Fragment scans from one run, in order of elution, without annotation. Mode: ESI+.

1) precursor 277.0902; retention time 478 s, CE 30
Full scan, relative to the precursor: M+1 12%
{"productMz": [201.2188,277.0901], "abundance": [1,100]}

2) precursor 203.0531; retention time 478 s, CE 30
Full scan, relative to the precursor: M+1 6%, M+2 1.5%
{"productMz": [104.9921,203.0531], "abundance": [1,100]}

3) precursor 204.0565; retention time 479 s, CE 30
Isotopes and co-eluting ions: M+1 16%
{"productMz": [51.0121,51.0149,204.0566], "abundance": [1,1,100]}

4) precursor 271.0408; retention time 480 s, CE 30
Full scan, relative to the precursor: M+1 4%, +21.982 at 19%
{"productMz": [62.9821,90.9768,104.9925,116.9925,135.0031,140.0171,141.0000,165.0140,182.0278,203.0531,208.0446,225.0356], "abundance": [13,8,66,47,100,18,4,30,15,82,6,35]}

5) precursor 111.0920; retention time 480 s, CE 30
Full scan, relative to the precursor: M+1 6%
{"productMz": [70.0653,111.0920], "abundance": [23,100]}

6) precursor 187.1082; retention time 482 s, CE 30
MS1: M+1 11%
{"productMz": [70.0654,187.1084], "abundance": [100,29]}

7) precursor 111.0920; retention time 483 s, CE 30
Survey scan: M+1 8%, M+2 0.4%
{"productMz": [70.0653,111.0919], "abundance": [23,100]}

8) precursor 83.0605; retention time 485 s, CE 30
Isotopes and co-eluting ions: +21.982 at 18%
{"productMz": [56.0498,83.0605], "abundance": [2,100]}

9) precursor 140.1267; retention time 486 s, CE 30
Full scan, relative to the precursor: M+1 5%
{"productMz": [69.8837,74.0961,97.0768,98.0795,98.0967,99.1001,112.0955,116.9724,140.1272], "abundance": [3,3,4,6,5,6,5,4,100]}

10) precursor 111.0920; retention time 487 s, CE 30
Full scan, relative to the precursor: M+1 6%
{"productMz": [70.0653,111.0919], "abundance": [22,100]}

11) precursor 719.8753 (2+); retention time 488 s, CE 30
{"productMz": [101.0713,104.0532,115.0872,120.0811,195.1132,212.1402,216.0986,217.0829,226.1194,278.1510,296.1608,322.1772,323.1718,331.1622,367.2355,395.2295,428.2151,429.2164,526.2708,599.3214,673.3397,698.3892,733.4272,864.4670,993.5262,994.5178,1011.5369,1012.5416], "abundance": [6,6,7,30,12,10,8,7,26,12,10,6,24,31,7,12,100,10,11,7,10,9,7,14,14,7,57,20]}

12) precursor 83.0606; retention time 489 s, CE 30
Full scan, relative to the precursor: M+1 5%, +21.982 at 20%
{"productMz": [56.0498,83.0606], "abundance": [2,100]}

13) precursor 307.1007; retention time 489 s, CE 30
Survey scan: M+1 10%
{"productMz": [90.9768,135.0911,307.1009], "abundance": [9,1,100]}

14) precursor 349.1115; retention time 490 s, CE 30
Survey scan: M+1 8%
{"productMz": [304.1710,349.1114], "abundance": [2,100]}

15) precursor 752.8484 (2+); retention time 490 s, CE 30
{"productMz": [215.1396,584.3215,653.3204,653.8265,683.3848,699.8303,715.8306,716.3299,730.8348,731.3354,737.8452,752.8484,814.4257,852.4847,961.4984], "abundance": [3,3,5,3,3,2,48,21,41,19,4,100,2,7,3]}

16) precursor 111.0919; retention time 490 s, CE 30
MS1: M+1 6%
{"productMz": [70.0654,111.0920], "abundance": [23,100]}

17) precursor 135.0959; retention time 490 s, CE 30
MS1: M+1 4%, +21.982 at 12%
{"productMz": [93.0740,135.0959], "abundance": [100,67]}

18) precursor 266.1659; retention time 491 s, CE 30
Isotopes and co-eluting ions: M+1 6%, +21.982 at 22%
{"productMz": [90.0552,93.0741,132.0771,135.0959], "abundance": [8,7,98,100]}

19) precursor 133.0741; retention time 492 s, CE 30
{"productMz": [90.0552,91.0584], "abundance": [58,100]}

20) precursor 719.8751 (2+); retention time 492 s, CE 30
{"productMz": [104.0531,115.0869,120.0812,126.0554,195.1132,212.1397,216.0985,217.0827,226.1192,278.1507,296.1607,323.1721,331.1619,339.2039,367.2354,395.2300,428.2150,429.2185,526.2711,599.3206,673.3409,698.3888,733.4276,846.4565,864.4673,993.5247,1011.5369,1012.5396], "abundance": [6,6,26,6,11,11,8,7,24,12,9,22,30,6,6,12,100,10,10,7,9,8,7,6,11,12,50,18]}

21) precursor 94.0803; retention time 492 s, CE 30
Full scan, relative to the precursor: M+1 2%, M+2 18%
{"productMz": [62.9508,81.9784,94.0803], "abundance": [7,6,100]}

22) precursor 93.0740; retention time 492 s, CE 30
{"productMz": [59.9435,65.6232,87.6057,93.0740], "abundance": [5,4,4,100]}

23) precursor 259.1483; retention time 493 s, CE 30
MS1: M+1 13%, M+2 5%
{"productMz": [69.9447,84.0447,85.9967,163.1909,248.7917], "abundance": [69,81,76,88,100]}

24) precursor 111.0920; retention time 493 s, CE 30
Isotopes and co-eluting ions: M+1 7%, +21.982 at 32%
{"productMz": [70.0653,111.0919], "abundance": [21,100]}

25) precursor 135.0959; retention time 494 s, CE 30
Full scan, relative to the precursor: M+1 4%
{"productMz": [93.0741,135.0959], "abundance": [100,69]}

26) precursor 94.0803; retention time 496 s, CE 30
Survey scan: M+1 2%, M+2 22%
{"productMz": [77.3436,91.1981,94.0803], "abundance": [17,17,100]}

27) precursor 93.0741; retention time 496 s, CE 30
{"productMz": [53.0623,56.1231,68.5642,93.0737], "abundance": [27,25,25,100]}

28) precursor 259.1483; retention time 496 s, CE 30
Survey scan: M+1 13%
{"productMz": [53.8019,62.1365,62.9918,78.1320,163.4626,178.7697,201.0460], "abundance": [90,82,93,87,89,88,100]}

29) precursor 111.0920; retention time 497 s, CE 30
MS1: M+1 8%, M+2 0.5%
{"productMz": [70.0654,111.0920], "abundance": [21,100]}

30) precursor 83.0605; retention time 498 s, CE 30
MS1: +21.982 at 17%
{"productMz": [56.0500,83.0606], "abundance": [2,100]}

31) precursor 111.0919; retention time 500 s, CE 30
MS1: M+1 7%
{"productMz": [70.0653,111.0919], "abundance": [22,100]}

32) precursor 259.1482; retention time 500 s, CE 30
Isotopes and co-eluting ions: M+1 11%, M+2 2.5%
{"productMz": [54.0430,79.0371,101.9187,127.0506,201.0371], "abundance": [26,23,27,100,33]}

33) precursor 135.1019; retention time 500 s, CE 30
{"productMz": [52.4477,63.2896,73.0650,76.4630,93.0742,98.2039,102.4106], "abundance": [14,15,19,13,100,13,14]}

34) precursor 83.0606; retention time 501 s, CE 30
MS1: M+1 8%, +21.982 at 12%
{"productMz": [56.0499,83.0605], "abundance": [13,100]}

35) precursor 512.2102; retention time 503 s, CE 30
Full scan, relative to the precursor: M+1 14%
{"productMz": [83.0606,129.0662], "abundance": [13,100]}

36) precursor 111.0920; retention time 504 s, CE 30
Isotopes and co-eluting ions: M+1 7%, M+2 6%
{"productMz": [70.0653,111.0920], "abundance": [22,100]}

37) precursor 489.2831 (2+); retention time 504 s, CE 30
{"productMz": [70.0653,84.0809,86.0966,110.0716,129.1027,130.0658,130.0863,138.0660,147.1134,157.0977,159.0925,178.1345,223.1559,224.1573,226.1558,244.1667,251.1512,284.1401,331.1997,346.2247,347.2271,364.2365,371.1709,489.2834,614.3314,727.4136,728.4175,840.5039], "abundance": [33,12,4,63,10,11,5,6,11,4,5,10,46,4,7,28,31,6,8,26,3,10,7,100,12,20,5,6]}

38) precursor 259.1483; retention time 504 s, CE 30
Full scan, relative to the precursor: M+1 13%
{"productMz": [94.1009,127.0505,178.0815,235.0199], "abundance": [16,100,14,14]}

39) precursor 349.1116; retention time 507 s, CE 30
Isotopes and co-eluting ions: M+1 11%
{"productMz": [349.1115], "abundance": [100]}

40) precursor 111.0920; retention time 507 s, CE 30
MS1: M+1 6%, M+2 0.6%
{"productMz": [70.0653,111.0919], "abundance": [21,100]}

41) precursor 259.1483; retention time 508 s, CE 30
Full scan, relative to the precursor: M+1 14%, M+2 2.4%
{"productMz": [58.2772,62.4585,67.4126,91.3680,131.6597,197.0758,221.8920], "abundance": [13,14,15,15,15,100,17]}

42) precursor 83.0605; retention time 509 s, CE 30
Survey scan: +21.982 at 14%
{"productMz": [56.0499,83.0605], "abundance": [3,100]}

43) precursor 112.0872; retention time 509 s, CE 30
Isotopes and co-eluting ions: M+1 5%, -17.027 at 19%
{"productMz": [71.0686,83.0605,95.0606,112.0872], "abundance": [7,9,100,31]}

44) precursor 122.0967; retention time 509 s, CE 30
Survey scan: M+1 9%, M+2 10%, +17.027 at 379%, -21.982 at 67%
{"productMz": [94.0654,122.0967], "abundance": [1,100]}

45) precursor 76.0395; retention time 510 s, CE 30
{"productMz": [50.6630,76.0395], "abundance": [9,100]}

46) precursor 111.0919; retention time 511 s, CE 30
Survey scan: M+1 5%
{"productMz": [70.0653,111.0919], "abundance": [21,100]}

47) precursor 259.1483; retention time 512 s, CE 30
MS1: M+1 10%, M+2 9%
{"productMz": [67.8732,73.7936,80.6079,104.1072,105.1107,114.2562,121.5403], "abundance": [60,58,55,82,100,52,51]}

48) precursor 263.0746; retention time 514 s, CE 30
{"productMz": [175.1902,199.1084,263.0746], "abundance": [1,1,100]}

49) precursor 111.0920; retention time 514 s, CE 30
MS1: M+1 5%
{"productMz": [70.0653,111.0919], "abundance": [22,100]}

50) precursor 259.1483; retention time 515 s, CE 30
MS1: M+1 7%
{"productMz": [62.3204,67.0391,93.7532,126.5261,155.4827,168.7522,179.0935,197.3374,212.4300], "abundance": [95,78,98,92,84,100,95,89,97]}

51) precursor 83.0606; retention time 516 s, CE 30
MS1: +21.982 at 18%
{"productMz": [56.0498,83.0606], "abundance": [3,100]}

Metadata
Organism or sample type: Homo sapiens
Mass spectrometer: Thermo Q Exactive Plus Orbitrap
Study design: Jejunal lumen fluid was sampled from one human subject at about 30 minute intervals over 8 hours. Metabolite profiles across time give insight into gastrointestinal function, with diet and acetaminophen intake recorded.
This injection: time: time point 17; method: HILIC, positive mode; material: jejunum lumen supernatant; factor: Time point 17
Title: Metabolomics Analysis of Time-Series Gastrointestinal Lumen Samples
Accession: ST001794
